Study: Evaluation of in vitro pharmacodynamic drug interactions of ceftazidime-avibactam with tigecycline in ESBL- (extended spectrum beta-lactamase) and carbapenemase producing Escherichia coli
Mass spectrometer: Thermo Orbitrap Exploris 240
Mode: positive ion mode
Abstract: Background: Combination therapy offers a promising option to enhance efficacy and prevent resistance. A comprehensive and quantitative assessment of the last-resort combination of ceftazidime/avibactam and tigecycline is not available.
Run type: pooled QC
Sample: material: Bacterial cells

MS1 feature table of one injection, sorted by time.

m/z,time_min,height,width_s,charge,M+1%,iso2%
157.0971,7.83,6.3e5,5,-,-,-
570.3240,7.84,4.2e6,9,1,28,23
359.2651,7.84,2.9e6,11,1,19,-
341.1818,7.84,2.8e6,6,1,15,-
364.1978,7.84,1.1e6,6,1,21,-
406.2166,7.84,8.5e5,14,-,-,-
424.2077,7.84,5.9e5,7,-,-,-
230.1498,7.86,4.6e6,6,1,8,-
90.0548,7.86,1.7e6,3,-,-,-
302.1709,7.86,1.5e6,5,1,18,-
271.1531,7.86,5.8e5,5,-,-,-
72.0807,7.87,7.3e6,10,-,-,-
222.0760,7.87,1.9e6,6,1,15,-
227.6548,7.87,9.6e5,19,2,26,-
74.0599,7.87,8.9e5,4,-,-,-
778.4083,7.87,8.6e5,13,1,45,-
483.2923,7.89,6.4e6,8,1,25,5
428.2138,7.89,2.8e6,6,1,18,-
398.1686,7.89,9.0e5,6,-,-,-
412.1825,7.89,8.3e5,5,-,-,-
719.4175,7.91,1.2e6,5,1,43,-
462.1980,7.91,9.0e5,6,-,-,-
213.1597,7.91,8.2e5,7,-,-,-
148.0967,7.91,6.6e5,8,-,-,-
546.3129,7.92,1.2e6,6,1,31,-
143.1178,7.92,9.9e5,6,-,-,-
305.1341,7.92,9.1e5,8,1,16,-
260.1603,7.92,6.6e5,9,-,-,-
405.2131,7.94,3.7e6,14,-,-,-
598.3304,7.97,1.1e6,10,1,32,10
320.1814,7.97,1.0e6,9,-,-,-
378.1695,7.97,7.0e5,5,-,-,-
674.3497,7.97,6.4e5,13,1,49,-
277.1180,7.98,3.1e6,5,1,16,-
357.2131,7.98,2.8e6,20,-,-,-
90.0548,7.98,2.1e6,21,-,-,-
535.2505,7.98,1.9e6,7,1,33,-
879.4556,7.98,1.5e6,12,1,54,16
352.1536,7.98,6.1e5,13,1,20,-
175.1076,8.00,7.0e6,5,1,8,-
129.1021,8.00,1.2e6,6,-,-,-
74.0599,8.00,8.1e5,8,-,-,-
290.1708,8.01,2.6e6,6,-,-,-
262.1476,8.01,2.1e6,16,1,6,-
463.1853,8.01,7.9e5,9,1,18,-
424.2076,8.01,7.6e5,5,1,24,-
344.1450,8.01,6.6e5,8,-,-,-
385.2192,8.01,6.0e5,7,-,-,-
217.0817,8.03,4.3e6,5,-,-,-
385.1239,8.03,2.3e6,5,1,14,-
341.1340,8.03,1.1e6,4,-,-,-
338.0500,8.04,9.4e5,10,-,-,-
340.0470,8.04,7.8e5,11,-,-,-
711.0687,8.04,7.7e5,10,-,-,-
70.0637,8.04,6.1e5,12,-,-,-
74.0599,8.06,1.4e6,9,-,-,-
285.0468,8.06,9.1e5,10,-,-,-
177.0434,8.06,5.9e5,10,-,-,-
201.1233,8.07,1.9e6,13,1,10,-
713.0659,8.07,9.3e5,11,1,9,87
265.1545,8.09,1.1e6,14,-,-,-
305.1341,8.10,5.5e6,6,1,13,-
182.0811,8.10,4.3e6,23,-,-,-
241.1546,8.10,1.1e6,13,-,-,-
182.0481,8.10,6.3e5,6,-,-,-
277.0850,8.12,4.7e6,8,1,10,5
227.1389,8.12,9.8e5,16,1,14,-
292.1290,8.12,8.2e5,9,1,16,-
279.1701,8.12,6.2e5,12,-,-,-
263.1387,8.14,2.6e6,12,1,15,-
185.0920,8.14,1.3e6,7,-,-,-
146.0810,8.14,8.7e5,11,-,-,-
291.1700,8.14,7.5e5,13,1,16,-
303.1450,8.14,5.8e5,6,-,-,-
253.1182,8.15,3.3e6,7,1,14,-
258.1083,8.15,1.6e6,6,1,19,-
359.2651,8.15,1.1e6,6,1,22,-
229.1181,8.15,9.9e5,9,-,-,-
197.1283,8.15,8.5e5,12,-,-,-
447.2447,8.15,7.4e5,6,1,19,-
305.1130,8.15,6.4e5,6,-,-,-
344.1814,8.17,3.2e6,17,1,16,-
199.1076,8.17,1.3e6,8,1,11,-
267.1086,8.17,1.2e6,6,-,-,-
225.1233,8.17,1.2e6,11,1,13,-
336.1586,8.17,1.1e6,5,-,-,-
291.1337,8.17,1.1e6,11,1,18,-
239.1389,8.17,9.4e5,11,-,-,-
400.2076,8.17,9.4e5,6,1,15,-
207.0797,8.17,8.6e5,6,-,-,-
148.0603,8.17,7.9e5,9,-,-,-
122.0810,8.18,6.1e6,8,-,-,-
257.1495,8.18,4.1e6,11,1,12,-
174.0872,8.18,3.6e6,6,-,-,-
130.0497,8.18,3.4e6,9,1,6,-
230.1498,8.18,3.2e6,8,1,12,-
401.2869,8.18,1.8e6,5,-,-,-
169.0970,8.18,1.4e6,6,-,-,-
211.1440,8.18,1.3e6,11,1,14,-
245.0767,8.18,1.3e6,5,-,-,-
320.1813,8.18,1.1e6,8,-,-,-
213.0869,8.18,1.0e6,7,-,-,-
531.2769,8.18,9.6e5,6,-,-,-
410.2031,8.18,8.1e5,4,-,-,-
171.0764,8.18,8.1e5,6,-,-,-
102.0548,8.18,8.0e5,8,-,-,-
322.1394,8.18,7.5e5,6,-,-,-
582.2875,8.18,6.9e5,6,1,27,-
291.0973,8.18,6.9e5,4,-,-,-
247.1110,8.18,6.1e5,12,-,-,-
527.2818,8.18,6.0e5,7,-,-,-
283.1261,8.20,7.6e5,5,-,-,-
387.2710,8.20,6.3e5,5,-,-,-
174.0136,8.23,7.3e6,5,1,5,-
82.9447,8.23,5.9e6,4,-,-,-
162.9976,8.23,2.2e6,4,-,-,-
184.9796,8.23,1.6e6,4,-,-,-
242.0011,8.23,1.4e6,4,-,-,-
265.1157,8.23,9.9e5,4,-,-,-
188.0293,8.23,7.6e5,6,-,-,-
352.8973,8.24,7.1e6,9,-,-,-
478.8432,8.24,3.0e6,10,-,-,-
309.9883,8.24,3.0e6,5,-,-,-
614.8176,8.24,2.4e6,8,-,-,-
354.8943,8.24,2.2e6,9,1,6,-
548.8273,8.24,1.8e6,9,1,9,-
750.7919,8.24,1.3e6,7,-,-,-
252.9670,8.24,1.3e6,5,-,-,-
684.8017,8.24,1.2e6,7,-,-,-
284.9098,8.24,1.0e6,10,-,-,-
263.0976,8.24,1.0e6,5,-,-,-
377.9758,8.24,8.3e5,5,-,-,-
134.0187,8.24,7.5e5,8,-,-,-
556.8591,8.26,7.7e6,7,1,7,28
634.8751,8.26,7.0e6,7,1,11,4
624.8463,8.26,5.6e6,7,1,11,32
702.8623,8.26,5.1e6,7,1,11,5
692.8335,8.26,4.1e6,7,1,11,33
294.9386,8.26,3.3e6,7,1,6,-
770.8496,8.26,3.1e6,6,1,13,5
760.8208,8.26,2.9e6,7,1,16,29
828.8081,8.26,1.8e6,7,1,17,35
838.8367,8.26,1.7e6,7,-,-,-
162.0500,8.26,1.3e6,8,-,-,-
64.0156,8.26,1.2e6,15,-,-,-
818.7794,8.26,8.7e5,7,1,22,-
896.7954,8.26,7.1e5,7,-,-,-
886.7665,8.26,6.4e5,7,1,26,57
210.0500,8.26,5.8e5,9,-,-,-
160.0343,8.27,3.4e6,9,1,6,-
176.0656,8.27,2.0e6,8,1,7,-
296.0090,8.27,1.5e6,7,-,-,-
312.0404,8.29,6.9e5,7,-,-,-
752.7890,8.30,8.7e5,7,1,12,26
546.8304,8.32,2.9e6,9,1,10,-
410.8559,8.34,5.1e6,11,-,-,-
412.8530,8.34,3.0e6,11,1,4,18
480.8401,8.34,2.1e6,10,-,-,-
536.8017,8.34,1.5e6,6,-,-,-
538.7986,8.34,1.4e6,6,-,-,-
604.7888,8.34,1.3e6,6,-,-,-
606.7857,8.34,1.2e6,7,-,-,-
672.7760,8.34,1.1e6,8,-,-,-
395.0775,8.34,1.0e6,7,1,15,-
674.7729,8.34,9.9e5,8,-,-,-
297.1895,8.34,6.8e5,4,-,-,-
732.7312,8.34,6.0e5,5,-,-,-
400.8271,8.35,2.5e6,6,-,-,-
402.8242,8.35,2.3e6,6,-,-,-
342.8685,8.35,2.2e6,12,-,-,-
468.8144,8.35,1.7e6,7,-,-,-
327.0900,8.35,1.6e6,7,1,15,-
470.8114,8.35,1.5e6,7,-,-,-
344.8656,8.35,1.4e6,7,-,-,-
528.7700,8.35,1.2e6,6,-,-,-
423.2688,8.35,9.6e5,5,-,-,-
526.7729,8.35,8.9e5,6,-,-,-
596.7570,8.35,7.9e5,6,-,-,-
404.8212,8.35,6.8e5,7,-,-,-
479.2348,8.35,6.6e5,6,-,-,-
594.7601,8.35,6.6e5,6,-,-,-
664.7444,8.35,6.6e5,6,-,-,-
457.2530,8.35,6.4e5,7,-,-,-
206.8938,8.37,2.9e6,7,-,-,-
208.8908,8.37,2.0e6,7,-,-,-
392.7954,8.37,2.0e6,6,-,-,-
460.7827,8.37,1.3e6,6,-,-,-
390.7984,8.37,1.3e6,6,-,-,-
450.7539,8.37,1.0e6,6,-,-,-
332.8397,8.37,9.9e5,6,-,-,-
445.2506,8.37,9.8e5,6,1,18,-
458.7857,8.37,9.6e5,6,-,-,-
394.7924,8.37,9.1e5,6,-,-,-
334.8367,8.37,9.0e5,7,-,-,-
518.7411,8.37,8.3e5,6,-,-,-
586.7283,8.37,7.9e5,6,-,-,-
462.7796,8.37,6.6e5,6,-,-,-
520.7383,8.37,6.4e5,6,-,-,-
576.6996,8.37,6.2e5,6,-,-,-
510.7094,8.37,6.1e5,5,-,-,-
